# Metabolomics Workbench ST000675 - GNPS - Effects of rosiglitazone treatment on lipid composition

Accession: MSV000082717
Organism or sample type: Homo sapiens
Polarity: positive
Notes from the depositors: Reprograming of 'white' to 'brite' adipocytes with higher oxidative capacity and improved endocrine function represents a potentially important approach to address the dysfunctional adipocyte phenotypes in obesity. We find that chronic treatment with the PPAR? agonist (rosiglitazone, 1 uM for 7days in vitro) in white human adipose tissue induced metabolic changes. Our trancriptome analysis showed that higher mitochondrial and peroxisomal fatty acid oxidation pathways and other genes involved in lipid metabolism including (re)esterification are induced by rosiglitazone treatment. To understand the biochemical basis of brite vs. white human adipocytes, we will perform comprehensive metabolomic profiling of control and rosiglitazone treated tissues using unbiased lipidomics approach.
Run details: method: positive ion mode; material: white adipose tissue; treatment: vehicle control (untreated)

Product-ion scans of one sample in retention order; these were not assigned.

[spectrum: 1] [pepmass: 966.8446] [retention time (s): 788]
x: 966.8445, i: 100
x: 922.7516, i: 2
x: 908.7748, i: 13
x: 906.7614, i: 4
x: 906.7219, i: 3
x: 906.6517, i: 1
x: 884.7753, i: 38
x: 883.7930, i: 1
x: 883.7486, i: 2
x: 881.7489, i: 62
x: 669.5747, i: 1
x: 667.5555, i: 2
x: 665.6191, i: 1
x: 664.6290, i: 1
x: 651.5231, i: 4
x: 644.5056, i: 1
x: 619.5765, i: 1
x: 617.5213, i: 2
x: 602.5187, i: 1
x: 577.5118, i: 1
x: 132.1363, i: 1
x: 88.1132, i: 5

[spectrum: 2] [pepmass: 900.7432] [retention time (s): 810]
x: 883.7715, i: 16
x: 865.7604, i: 2
x: 627.5328, i: 2
x: 605.5457, i: 1
x: 603.5325, i: 54
x: 602.5209, i: 3
x: 601.5172, i: 100
x: 600.5047, i: 2
x: 599.5015, i: 5
x: 577.5165, i: 1
x: 575.5021, i: 1
x: 339.2890, i: 2
x: 265.2513, i: 2
x: 263.2358, i: 2

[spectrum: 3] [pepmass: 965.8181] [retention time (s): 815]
x: 921.7469, i: 23
x: 907.7698, i: 67
x: 905.7451, i: 31
x: 905.6980, i: 1
x: 883.7656, i: 87
x: 882.7469, i: 6
x: 882.7223, i: 1
x: 880.7458, i: 100
x: 879.7266, i: 4
x: 643.5204, i: 9
x: 617.5108, i: 5
x: 327.2270, i: 6
x: 59.0656, i: 2

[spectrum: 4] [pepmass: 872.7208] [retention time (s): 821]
x: 855.7408, i: 28
x: 837.7320, i: 3
x: 601.5173, i: 29
x: 599.5018, i: 58
x: 577.5175, i: 12
x: 575.5018, i: 100
x: 573.4858, i: 39
x: 313.2735, i: 1
x: 263.2368, i: 2
x: 261.2209, i: 1

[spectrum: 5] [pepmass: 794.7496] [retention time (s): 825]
x: 777.6891, i: 3
x: 605.5469, i: 4
x: 577.5168, i: 47
x: 576.5029, i: 2
x: 551.5014, i: 7
x: 549.4863, i: 74
x: 548.4687, i: 2
x: 523.4706, i: 33
x: 521.4545, i: 100
x: 520.4425, i: 2
x: 497.4438, i: 3
x: 496.4455, i: 2
x: 495.4396, i: 56
x: 494.4291, i: 2
x: 493.4249, i: 5
x: 265.2520, i: 2
x: 239.2375, i: 2

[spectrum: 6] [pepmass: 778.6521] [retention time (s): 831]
x: 778.6595, i: 100
x: 761.6228, i: 11
x: 743.6228, i: 57
x: 731.5812, i: 2
x: 725.6033, i: 6
x: 603.5264, i: 4
x: 575.4962, i: 1
x: 561.4897, i: 2
x: 519.4418, i: 2
x: 507.3195, i: 3
x: 505.3897, i: 8
x: 491.3379, i: 3
x: 481.4199, i: 4
x: 479.4143, i: 1
x: 479.3712, i: 15
x: 473.3297, i: 16
x: 461.2917, i: 2
x: 461.2690, i: 1
x: 237.0446, i: 3
x: 221.0467, i: 10
x: 193.0149, i: 3
x: 116.1437, i: 18

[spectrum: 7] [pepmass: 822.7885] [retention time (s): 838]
x: 805.7261, i: 2
x: 605.5470, i: 3
x: 579.5267, i: 1
x: 577.5175, i: 55
x: 576.5067, i: 2
x: 551.5012, i: 19
x: 550.4919, i: 2
x: 549.4866, i: 100
x: 548.4742, i: 3
x: 525.4780, i: 2
x: 524.4742, i: 2
x: 523.4709, i: 62
x: 522.4586, i: 3
x: 521.4561, i: 4
x: 265.2513, i: 1
x: 239.2365, i: 1

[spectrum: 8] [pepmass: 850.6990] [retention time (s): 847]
x: 833.7529, i: 2
x: 605.5456, i: 5
x: 604.5364, i: 1
x: 579.5267, i: 4
x: 578.5209, i: 3
x: 577.5170, i: 100
x: 576.5049, i: 7
x: 575.5031, i: 2
x: 553.5084, i: 2
x: 552.5067, i: 2
x: 551.5006, i: 51
x: 550.4896, i: 6
x: 549.4858, i: 8
x: 239.2366, i: 1

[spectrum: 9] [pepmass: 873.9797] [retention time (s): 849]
x: 856.7468, i: 43
x: 838.7346, i: 5
x: 602.5214, i: 32
x: 601.5181, i: 14
x: 600.5063, i: 62
x: 599.5029, i: 26
x: 578.5209, i: 13
x: 577.5186, i: 6
x: 576.5064, i: 100
x: 575.5035, i: 52
x: 574.4903, i: 40
x: 573.4861, i: 21
x: 263.2367, i: 2
x: 261.2213, i: 2

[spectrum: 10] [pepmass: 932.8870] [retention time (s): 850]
x: 915.8324, i: 8
x: 661.6078, i: 3
x: 659.5934, i: 10
x: 635.5891, i: 9
x: 634.5814, i: 4
x: 633.5781, i: 100
x: 632.5653, i: 20
x: 631.5629, i: 33
x: 630.5469, i: 3
x: 605.5455, i: 34
x: 604.5354, i: 12
x: 603.5323, i: 41
x: 602.5189, i: 3
x: 577.5152, i: 7
x: 575.5059, i: 5
x: 102.1288, i: 4
x: 74.0986, i: 3

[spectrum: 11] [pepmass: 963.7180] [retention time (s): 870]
x: 919.7551, i: 4
x: 905.7975, i: 2
x: 905.7553, i: 25
x: 903.7481, i: 6
x: 903.6984, i: 4
x: 903.6644, i: 5
x: 881.7523, i: 100
x: 880.7609, i: 2
x: 878.7552, i: 3
x: 878.7168, i: 11
x: 689.6308, i: 3
x: 664.6182, i: 5
x: 663.6070, i: 3
x: 641.5299, i: 2
x: 641.5025, i: 2
x: 639.4927, i: 2
x: 615.4790, i: 3
x: 578.5218, i: 2
x: 577.5244, i: 3
x: 325.2213, i: 2
x: 103.1330, i: 2
x: 102.1269, i: 3

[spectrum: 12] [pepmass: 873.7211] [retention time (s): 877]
x: 856.7443, i: 40
x: 855.7427, i: 3
x: 838.7318, i: 4
x: 602.5220, i: 29
x: 601.5171, i: 15
x: 600.5049, i: 56
x: 599.5021, i: 28
x: 578.5215, i: 11
x: 577.5175, i: 7
x: 576.5057, i: 100
x: 575.5024, i: 55
x: 574.4902, i: 38
x: 573.4869, i: 22
x: 263.2360, i: 2

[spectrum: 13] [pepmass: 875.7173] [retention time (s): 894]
x: 875.7097, i: 11
x: 858.7637, i: 16
x: 840.7512, i: 2
x: 604.5389, i: 16
x: 603.5340, i: 8
x: 602.5236, i: 85
x: 601.5200, i: 44
x: 578.5225, i: 70
x: 577.5190, i: 42
x: 576.5073, i: 100
x: 575.5041, i: 56
x: 574.4896, i: 2
x: 263.2377, i: 3

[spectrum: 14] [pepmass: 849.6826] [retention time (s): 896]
x: 849.6880, i: 20
x: 832.7444, i: 5
x: 604.5367, i: 21
x: 603.5340, i: 11
x: 578.5219, i: 39
x: 577.5178, i: 22
x: 576.5057, i: 100
x: 575.5040, i: 52
x: 552.5069, i: 23
x: 551.5012, i: 16
x: 550.4911, i: 75
x: 549.4880, i: 46
x: 548.4684, i: 3
x: 547.4717, i: 2

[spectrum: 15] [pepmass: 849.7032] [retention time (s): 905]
x: 832.7469, i: 6
x: 604.5375, i: 23
x: 603.5331, i: 10
x: 578.5210, i: 40
x: 577.5182, i: 23
x: 576.5058, i: 100
x: 575.5020, i: 51
x: 552.5062, i: 24
x: 551.5025, i: 15
x: 550.4894, i: 79
x: 549.4868, i: 47
x: 548.4742, i: 3
x: 547.4722, i: 2

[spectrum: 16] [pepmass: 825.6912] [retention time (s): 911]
x: 825.6873, i: 100
x: 823.1156, i: 1
x: 597.4834, i: 1
x: 580.5356, i: 6
x: 579.5308, i: 3
x: 578.5203, i: 1
x: 569.4500, i: 1
x: 552.5041, i: 52
x: 551.5026, i: 29
x: 550.4818, i: 1
x: 526.4764, i: 1
x: 525.4800, i: 1
x: 524.4742, i: 6
x: 523.4717, i: 4
x: 239.2333, i: 1

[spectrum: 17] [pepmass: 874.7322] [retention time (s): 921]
x: 871.9807, i: 1
x: 857.7516, i: 14
x: 839.7434, i: 2
x: 603.5325, i: 17
x: 601.5170, i: 85
x: 600.5049, i: 2
x: 577.5167, i: 70
x: 576.5041, i: 3
x: 575.5014, i: 100
x: 574.4880, i: 1
x: 573.4861, i: 2
x: 339.2884, i: 1
x: 313.2736, i: 1
x: 265.2520, i: 2
x: 263.2361, i: 2

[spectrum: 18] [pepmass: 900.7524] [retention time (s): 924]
x: 883.7719, i: 15
x: 865.7629, i: 2
x: 627.5330, i: 2
x: 605.5472, i: 1
x: 603.5328, i: 56
x: 602.5237, i: 3
x: 601.5180, i: 100
x: 600.5048, i: 2
x: 599.5023, i: 5
x: 577.5147, i: 2
x: 575.5001, i: 1
x: 339.2878, i: 2
x: 265.2528, i: 2
x: 263.2371, i: 1

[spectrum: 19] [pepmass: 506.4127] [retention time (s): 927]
x: 506.4189, i: 60
x: 116.1441, i: 100
x: 88.1121, i: 25

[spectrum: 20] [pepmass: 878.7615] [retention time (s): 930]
x: 861.7789, i: 4
x: 605.5455, i: 93
x: 604.5370, i: 34
x: 603.5329, i: 10
x: 581.5377, i: 2
x: 580.5333, i: 3
x: 579.5283, i: 100
x: 578.5213, i: 58
x: 577.5178, i: 72
x: 576.5057, i: 4
x: 551.5035, i: 2

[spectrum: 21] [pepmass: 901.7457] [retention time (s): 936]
x: 884.7767, i: 20
x: 866.7643, i: 3
x: 628.5366, i: 2
x: 604.5368, i: 50
x: 603.5338, i: 29
x: 602.5221, i: 100
x: 601.5170, i: 57
x: 600.5056, i: 5
x: 599.5015, i: 3
x: 339.2889, i: 1
x: 263.2363, i: 1

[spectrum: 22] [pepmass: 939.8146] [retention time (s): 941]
x: 939.8127, i: 100
x: 895.7390, i: 1
x: 881.7524, i: 22
x: 879.7351, i: 7
x: 857.7500, i: 4
x: 857.7208, i: 2
x: 854.7234, i: 11
x: 617.5042, i: 1
x: 59.0632, i: 2

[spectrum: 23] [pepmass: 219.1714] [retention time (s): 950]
x: 203.1436, i: 3
x: 200.9227, i: 2
x: 177.9801, i: 2
x: 177.0446, i: 1
x: 159.0335, i: 36
x: 158.9967, i: 15
x: 158.0112, i: 1
x: 141.0922, i: 2
x: 117.9588, i: 1
x: 116.9870, i: 2
x: 99.9795, i: 1
x: 98.9766, i: 100
x: 71.9541, i: 2
x: 56.9699, i: 1
x: 54.9896, i: 5

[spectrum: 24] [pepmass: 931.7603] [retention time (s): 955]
x: 931.7706, i: 100
x: 914.8193, i: 4
x: 849.6897, i: 1
x: 634.5795, i: 6
x: 633.5764, i: 4
x: 632.5667, i: 42
x: 631.5615, i: 23
x: 630.5506, i: 6
x: 629.5528, i: 2
x: 606.5590, i: 3
x: 605.5396, i: 1
x: 604.5368, i: 20
x: 603.5326, i: 13
x: 602.5224, i: 6
x: 601.5157, i: 4

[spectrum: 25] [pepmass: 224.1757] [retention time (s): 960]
x: 224.1769, i: 82
x: 207.1631, i: 24
x: 206.1254, i: 7
x: 192.0041, i: 8
x: 182.9994, i: 7
x: 182.1630, i: 14
x: 182.1319, i: 16
x: 178.0542, i: 11
x: 165.1380, i: 7
x: 164.9889, i: 10
x: 164.1168, i: 9
x: 163.9685, i: 100
x: 150.0261, i: 33
x: 149.0246, i: 19
x: 141.1006, i: 10
x: 140.0802, i: 7
x: 123.9653, i: 9
x: 123.0569, i: 14
x: 122.9410, i: 40
x: 119.9784, i: 20
x: 104.9951, i: 7
x: 78.9522, i: 7

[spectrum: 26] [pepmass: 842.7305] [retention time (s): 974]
x: 842.7213, i: 100
x: 825.7175, i: 1
x: 825.6910, i: 1
x: 825.6672, i: 1
x: 825.6396, i: 1
x: 807.6553, i: 2
x: 599.5089, i: 3
x: 599.4850, i: 3
x: 597.4921, i: 7
x: 586.4803, i: 1
x: 571.4833, i: 4
x: 547.4770, i: 6
x: 547.4443, i: 1
x: 545.4568, i: 14
x: 545.4233, i: 3
x: 523.4876, i: 2
x: 521.4558, i: 2
x: 337.2651, i: 1
x: 261.2216, i: 3
x: 83.0849, i: 1

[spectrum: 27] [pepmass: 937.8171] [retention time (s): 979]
x: 937.8102, i: 100
x: 893.7078, i: 2
x: 879.7382, i: 16
x: 877.7181, i: 2
x: 877.6675, i: 1
x: 855.7332, i: 13
x: 852.7050, i: 4

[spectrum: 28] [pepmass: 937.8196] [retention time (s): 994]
x: 937.8110, i: 100
x: 893.7350, i: 1
x: 879.7384, i: 15
x: 877.7289, i: 1
x: 877.6929, i: 2
x: 855.7385, i: 11
x: 852.7150, i: 4

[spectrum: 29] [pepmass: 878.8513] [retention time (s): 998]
x: 861.7811, i: 4
x: 607.5596, i: 2
x: 605.5449, i: 94
x: 604.5352, i: 34
x: 603.5325, i: 9
x: 581.5391, i: 2
x: 580.5336, i: 2
x: 579.5284, i: 100
x: 578.5216, i: 59
x: 577.5179, i: 70
x: 576.5059, i: 4
x: 551.5009, i: 2
x: 265.2534, i: 2

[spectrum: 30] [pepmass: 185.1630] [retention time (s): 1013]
x: 185.1667, i: 100
x: 167.1084, i: 8
x: 167.0725, i: 16
x: 143.9639, i: 6
x: 101.1077, i: 5
x: 84.0823, i: 56
x: 82.9987, i: 1
x: 58.0726, i: 2
x: 58.0672, i: 1
